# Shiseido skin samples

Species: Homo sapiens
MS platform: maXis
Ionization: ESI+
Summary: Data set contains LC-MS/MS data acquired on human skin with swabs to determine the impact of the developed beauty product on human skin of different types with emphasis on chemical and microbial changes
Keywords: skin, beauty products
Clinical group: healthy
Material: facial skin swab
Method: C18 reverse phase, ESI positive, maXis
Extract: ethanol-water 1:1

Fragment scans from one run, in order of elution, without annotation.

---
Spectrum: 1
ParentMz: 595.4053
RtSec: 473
mz: [133.0818, 163.1449, 255.2422, 284.7957, 297.2780, 311.2944, 312.3116, 337.3246, 361.7195, 368.2610, 429.5144, 449.7665, 488.5815, 496.3294, 554.6519, 561.1342, 571.3720, 576.7625, 577.4888, 578.7421, 579.4445, 593.1801, 593.4070, 593.8666]
intensity: [27, 14, 15, 20, 49, 100, 22, 21, 22, 20, 15, 8, 19, 15, 10, 10, 12, 7, 10, 10, 31, 5, 6, 11]

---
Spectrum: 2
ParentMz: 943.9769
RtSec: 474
mz: [198.0797, 266.8691, 312.2649, 419.2917, 435.3481, 446.7070, 496.2007, 525.2539, 563.2963, 573.9055, 606.7405, 633.1025, 643.0704, 655.3401, 706.7587, 707.4886, 711.5812, 717.7009, 723.7399, 734.6530, 740.6270, 773.2551, 774.5062, 819.0190, 835.1251, 839.5519, 850.6277, 899.8163, 925.5413, 929.1048, 936.9577, 939.7275, 940.2969, 941.1329, 941.6248, 943.9896]
intensity: [4, 11, 11, 5, 7, 8, 10, 10, 4, 8, 3, 7, 11, 7, 13, 5, 7, 9, 10, 7, 15, 5, 6, 19, 7, 7, 8, 10, 10, 2, 5, 5, 11, 12, 8, 100]

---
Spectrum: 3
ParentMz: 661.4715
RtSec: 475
mz: [97.1062, 137.0989, 151.0742, 179.1188, 202.0537, 297.2163, 326.9312, 350.7617, 360.8461, 376.2085, 386.2660, 431.2306, 433.2311, 433.8041, 451.3075, 494.7448, 499.3326, 503.3277, 527.3933, 530.6628, 547.2240, 563.3856, 578.7092, 589.9621, 591.4719, 603.5104, 642.6446, 646.2106, 646.4039, 648.4250, 658.4479, 658.5436, 659.4641, 659.5244]
intensity: [27, 21, 15, 14, 17, 20, 16, 15, 19, 11, 14, 17, 14, 16, 8, 8, 11, 21, 13, 9, 19, 14, 9, 9, 11, 8, 12, 16, 9, 11, 18, 10, 100, 12]

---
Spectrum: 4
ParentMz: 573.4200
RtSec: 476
mz: [106.9504, 117.9560, 133.0847, 162.9141, 209.1023, 233.0766, 250.0211, 261.1607, 284.8189, 324.8093, 335.2894, 337.0786, 337.3154, 348.8951, 383.3289, 397.8667, 419.8689, 454.3487, 480.6671, 493.6987, 497.3365, 509.0840, 534.7207, 537.9943, 545.3311, 552.4695, 554.4758, 554.8484, 566.0754, 566.4748, 570.4799, 571.4137, 571.4882]
intensity: [21, 15, 27, 27, 33, 16, 17, 23, 21, 20, 15, 33, 18, 15, 25, 24, 17, 30, 31, 21, 22, 23, 28, 23, 26, 38, 26, 17, 15, 12, 25, 100, 17]

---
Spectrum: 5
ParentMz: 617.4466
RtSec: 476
mz: [153.1273, 177.1620, 184.8969, 266.2477, 340.7772, 359.0181, 367.2701, 411.1783, 462.7549, 464.2764, 514.7316, 519.3486, 552.7210, 600.6930, 614.3986, 615.4451, 617.4493]
intensity: [12, 8, 10, 8, 7, 9, 8, 8, 7, 10, 10, 4, 5, 5, 6, 63, 100]

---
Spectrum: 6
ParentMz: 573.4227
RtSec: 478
mz: [109.0996, 186.1532, 199.0877, 230.1053, 235.0305, 235.9691, 258.1668, 265.1085, 287.1324, 327.7052, 331.8854, 361.0219, 378.7509, 382.2027, 399.9962, 402.3418, 434.2014, 526.8426, 527.2593, 532.7047, 536.4338, 540.8976, 549.0088, 570.4050, 571.3674, 571.4171, 571.8533, 573.4263]
intensity: [17, 19, 21, 22, 12, 8, 87, 8, 11, 5, 17, 12, 16, 8, 18, 14, 15, 11, 9, 8, 4, 16, 15, 22, 23, 43, 17, 100]

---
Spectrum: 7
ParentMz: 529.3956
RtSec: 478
mz: [127.0474, 158.9660, 169.1156, 171.1186, 175.0398, 201.1638, 208.9026, 275.1655, 284.7489, 305.0445, 320.8511, 359.1332, 389.0285, 404.2631, 464.7588, 480.8187, 482.7756, 482.8022, 509.9506, 512.2206, 526.3926, 527.3502, 527.3855]
intensity: [30, 69, 47, 13, 30, 26, 28, 41, 33, 38, 24, 29, 14, 39, 33, 30, 11, 16, 8, 43, 36, 18, 100]

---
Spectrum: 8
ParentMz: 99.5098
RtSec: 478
mz: [99.0522, 99.5100, 99.5291]
intensity: [46, 72, 100]

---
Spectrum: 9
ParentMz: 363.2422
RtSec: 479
mz: [107.9999, 242.8474, 300.8860, 318.8940, 322.0289, 339.9969, 348.1806, 361.2127, 363.2457]
intensity: [5, 11, 11, 13, 7, 13, 8, 9, 100]

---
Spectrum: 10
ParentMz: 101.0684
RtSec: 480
mz: [97.0282, 99.5286, 101.0722]
intensity: [10, 3, 100]

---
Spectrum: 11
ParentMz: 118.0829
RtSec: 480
mz: [79.7401, 118.0847]
intensity: [3, 100]

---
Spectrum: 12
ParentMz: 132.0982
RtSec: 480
mz: [82.0548, 86.0954, 100.0153, 109.0218, 111.0167, 115.9609, 117.9585]
intensity: [89, 100, 73, 96, 76, 55, 57]

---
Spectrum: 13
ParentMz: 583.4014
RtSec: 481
mz: [98.0742, 107.9655, 255.2379, 283.2548, 298.1026, 320.1534, 376.2050, 383.1130, 418.8259, 422.4672, 428.9286, 434.9250, 435.8110, 483.7890, 485.2931, 499.7552, 507.3471, 539.0933, 540.3816, 541.6188, 541.6741, 541.8416, 565.4758, 566.4546, 581.4118]
intensity: [50, 55, 59, 32, 23, 44, 47, 31, 32, 58, 53, 25, 40, 57, 26, 32, 23, 14, 8, 26, 18, 11, 67, 100, 66]

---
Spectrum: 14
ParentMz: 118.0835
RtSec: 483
mz: [118.0843]
intensity: [100]

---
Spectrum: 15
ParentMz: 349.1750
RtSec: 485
mz: [268.8876, 306.2528, 324.9076, 331.3018, 332.9455, 347.1694, 347.3206]
intensity: [83, 67, 91, 67, 74, 64, 100]

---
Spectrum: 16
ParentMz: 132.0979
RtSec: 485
mz: [86.0941, 86.1098, 100.0148, 100.9008, 111.0187, 115.9645, 117.9519, 117.9986, 120.0242, 125.9572]
intensity: [56, 48, 42, 13, 100, 33, 32, 38, 53, 32]

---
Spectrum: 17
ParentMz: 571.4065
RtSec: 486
mz: [258.8141, 270.8846, 271.1673, 333.2422, 357.0278, 385.0439, 397.2773, 429.9312, 450.4752, 454.4208, 454.6961, 458.7708, 463.7866, 480.9591, 503.1942, 524.7941, 525.2935, 527.7872, 535.7094, 544.4445, 551.3683, 552.5036, 565.5657, 566.2104, 569.3025, 569.3989, 569.4357, 569.4656]
intensity: [17, 12, 12, 18, 25, 18, 6, 19, 22, 7, 22, 16, 17, 39, 13, 19, 15, 14, 13, 5, 20, 24, 11, 5, 38, 100, 44, 59]

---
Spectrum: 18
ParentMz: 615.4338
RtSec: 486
mz: [252.7358, 279.2155, 311.3035, 331.1643, 349.1750, 350.2692, 351.2580, 366.2884, 397.9800, 459.2763, 474.8323, 495.3766, 506.6771, 510.4023, 514.8691, 527.7017, 556.7997, 569.3497, 579.2416, 580.6853, 597.4993, 613.4258, 613.7227]
intensity: [14, 64, 46, 57, 51, 92, 55, 77, 45, 87, 34, 54, 33, 51, 54, 31, 56, 67, 21, 36, 33, 98, 100]

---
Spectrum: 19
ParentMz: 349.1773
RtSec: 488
mz: [213.1655, 254.0963, 306.8976, 327.9502, 331.3055, 332.9257, 333.2988, 349.1818]
intensity: [17, 3, 17, 17, 40, 12, 12, 100]

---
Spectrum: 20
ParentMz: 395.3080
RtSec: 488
mz: [127.9294, 197.0840, 271.1228, 279.0773, 285.2198, 393.1472, 393.2029, 393.2926, 395.3133]
intensity: [2, 14, 8, 8, 10, 14, 14, 8, 100]

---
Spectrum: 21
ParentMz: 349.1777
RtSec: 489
mz: [190.8963, 200.8878, 219.9939, 249.0413, 329.1705, 331.3047, 347.1599]
intensity: [100, 47, 81, 59, 33, 63, 25]

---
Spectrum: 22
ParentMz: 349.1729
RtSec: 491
mz: [133.9711, 143.0820, 165.1119, 204.2005, 207.9996, 239.1669, 295.6749, 296.2758, 320.8930, 331.3017, 332.3024]
intensity: [38, 30, 43, 9, 30, 10, 61, 28, 25, 100, 43]

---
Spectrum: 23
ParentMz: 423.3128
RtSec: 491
mz: [153.0543, 177.0053, 178.9966, 189.2305, 214.0404, 222.9060, 225.2235, 239.8763, 287.1154, 343.3989, 361.1996, 379.2446, 382.1990, 395.2158, 396.2119, 398.8130, 400.2299, 421.3299]
intensity: [67, 78, 51, 23, 73, 80, 72, 100, 67, 73, 77, 72, 82, 81, 60, 68, 78, 94]

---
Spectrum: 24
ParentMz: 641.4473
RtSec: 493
mz: [82.9433, 93.0696, 108.0818, 118.0888, 163.1443, 175.0451, 177.1211, 207.0894, 262.9239, 263.2293, 276.2350, 290.9452, 297.2878, 304.2675, 309.2203, 313.2721, 320.8553, 349.1712, 351.2080, 360.2154, 376.2849, 382.3135, 391.3107, 418.3197, 425.7644, 449.3488, 482.7440, 547.6506, 582.5872, 589.1847, 592.8527, 636.7717, 639.3727, 639.4313]
intensity: [78, 54, 40, 83, 98, 43, 60, 56, 71, 61, 68, 39, 54, 56, 81, 86, 40, 46, 72, 67, 85, 41, 63, 46, 66, 61, 57, 38, 42, 66, 43, 100, 78, 44]

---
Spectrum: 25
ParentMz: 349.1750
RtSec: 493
mz: [184.8879, 279.9732, 290.2012, 329.2231, 331.0246, 331.2957, 332.2993, 347.2095]
intensity: [61, 85, 57, 57, 100, 94, 45, 33]

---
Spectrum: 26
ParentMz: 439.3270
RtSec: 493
mz: [186.1190, 206.1491, 207.0146, 300.2282, 326.8008, 336.0089, 369.2289, 399.7789, 424.3697, 425.3094, 437.2408]
intensity: [56, 49, 32, 35, 25, 37, 45, 65, 100, 57, 90]

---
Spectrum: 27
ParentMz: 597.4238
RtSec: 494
mz: [95.0865, 117.0968, 153.0892, 178.8746, 261.1467, 345.1194, 345.2808, 357.2581, 371.2065, 455.8339, 460.8261, 506.8434, 548.9427, 553.7238, 579.4900, 597.4293]
intensity: [8, 6, 6, 4, 4, 1, 3, 8, 2, 3, 3, 4, 4, 4, 7, 100]

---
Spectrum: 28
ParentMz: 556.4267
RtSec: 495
mz: [107.0820, 119.0881, 142.0827, 149.1270, 181.0829, 190.8974, 215.1687, 217.8891, 222.1823, 239.1393, 254.2183, 278.2072, 278.8484, 290.2082, 308.2220, 309.2177, 334.2722, 335.2654, 341.9862, 369.7991, 378.2953, 399.1672, 412.2342, 441.3358, 531.6474, 536.3958, 538.3057, 540.6527, 541.2251, 552.1125, 553.4109, 554.4014, 554.8702]
intensity: [22, 16, 15, 17, 20, 16, 24, 17, 14, 22, 8, 41, 8, 13, 39, 22, 32, 15, 9, 16, 15, 20, 9, 6, 13, 12, 19, 13, 13, 14, 100, 83, 18]

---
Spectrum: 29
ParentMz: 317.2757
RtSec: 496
mz: [96.0829, 121.0974, 176.0635, 178.0570, 189.1702, 191.1752, 203.1721, 209.1881, 231.2098, 252.8587, 277.2515, 297.1401, 299.2772, 300.2700, 301.1364]
intensity: [57, 6, 28, 44, 47, 13, 37, 47, 37, 35, 36, 11, 100, 42, 32]

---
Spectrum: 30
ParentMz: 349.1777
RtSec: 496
mz: [153.1622, 262.1063, 331.2961, 347.2023, 347.2386, 349.1779]
intensity: [11, 3, 10, 11, 13, 100]

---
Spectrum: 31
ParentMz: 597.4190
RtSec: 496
mz: [91.0519, 95.0869, 117.0897, 176.0956, 184.8883, 213.0133, 227.0833, 230.1942, 268.1843, 269.2452, 293.0905, 295.2271, 314.2771, 318.2090, 327.1982, 339.8677, 472.2504, 498.3037, 510.3633, 525.2767, 531.8148, 532.6989, 538.8174, 552.6741, 552.7753, 555.7108, 557.8245, 564.5167, 574.4396, 579.4883, 579.6160, 580.4919, 582.1221, 586.9456, 595.3970, 595.6205]
intensity: [61, 68, 64, 52, 32, 32, 71, 57, 41, 61, 45, 71, 48, 61, 40, 50, 40, 23, 52, 46, 29, 34, 65, 39, 44, 45, 26, 37, 41, 49, 41, 42, 100, 46, 25, 50]

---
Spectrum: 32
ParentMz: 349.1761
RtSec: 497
mz: [101.0563, 218.1017, 272.8407, 331.3102, 332.2888]
intensity: [36, 44, 61, 100, 45]

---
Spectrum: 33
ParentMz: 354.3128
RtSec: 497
mz: [90.9779, 95.0148, 107.9665, 117.9564, 188.0049, 212.0365, 218.9389, 226.9724, 241.9069, 313.2923, 331.3032, 332.2935, 340.2999, 349.0424]
intensity: [17, 27, 6, 7, 22, 19, 22, 19, 19, 32, 100, 19, 19, 4]

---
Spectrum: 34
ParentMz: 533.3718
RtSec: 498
mz: [156.9888, 259.1153, 285.1712, 296.8567, 333.7589, 352.7844, 372.2233, 378.7108, 420.8105, 428.7963, 446.7034, 448.6990, 464.9102, 492.0164, 513.4655, 514.1255, 530.3618, 531.3886, 533.3786]
intensity: [27, 18, 25, 20, 16, 14, 6, 26, 18, 24, 18, 9, 6, 16, 11, 21, 14, 19, 100]

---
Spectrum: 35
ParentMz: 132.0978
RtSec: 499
mz: [86.0963, 115.9646, 116.9624, 132.1010]
intensity: [39, 20, 25, 100]

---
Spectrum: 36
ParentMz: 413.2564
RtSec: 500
mz: [80.9464, 182.0945, 189.0139, 222.9702, 240.9184, 284.8086, 298.8708, 301.1325, 311.2850, 369.2598, 411.3237]
intensity: [63, 66, 82, 46, 100, 71, 53, 85, 48, 78, 45]

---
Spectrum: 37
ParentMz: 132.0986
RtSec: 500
mz: [86.0963, 99.5121, 100.5089, 108.5165, 111.0214]
intensity: [24, 100, 31, 90, 24]

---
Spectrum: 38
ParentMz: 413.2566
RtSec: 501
mz: [107.9653, 177.1630, 189.0129, 227.1792, 278.8984, 301.1357, 302.1353, 322.0985, 322.8340, 327.0132, 331.6741, 352.8112, 366.1707, 369.2639, 372.7340, 413.2627]
intensity: [4, 7, 9, 3, 8, 13, 4, 7, 5, 5, 3, 5, 7, 4, 7, 100]

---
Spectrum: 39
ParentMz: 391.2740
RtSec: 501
mz: [113.1394, 149.0215, 150.0251, 151.0255, 158.9605, 166.0565, 167.0292, 231.0035, 346.9614, 348.2926, 349.8891]
intensity: [12, 100, 58, 23, 10, 11, 59, 3, 6, 7, 2]

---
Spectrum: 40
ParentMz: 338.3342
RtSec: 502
mz: [81.0675, 83.0479, 93.0725, 97.0612, 97.1020, 99.1121, 100.0763, 100.9430, 109.1005, 111.1136, 111.1344, 123.1131, 125.1364, 135.1368, 147.1187, 149.1282, 156.1423, 165.1641, 177.1614, 182.1658, 184.1719, 188.0855, 190.8997, 198.1778, 237.2126, 240.2430, 254.2510, 265.2519, 267.2658, 296.2954, 321.3141, 322.3158, 323.3200, 333.8201, 336.2229, 336.7119]
intensity: [9, 12, 9, 5, 22, 13, 9, 6, 20, 12, 12, 11, 16, 11, 12, 16, 9, 10, 8, 10, 15, 11, 12, 12, 12, 8, 10, 15, 7, 10, 100, 22, 9, 8, 7, 12]
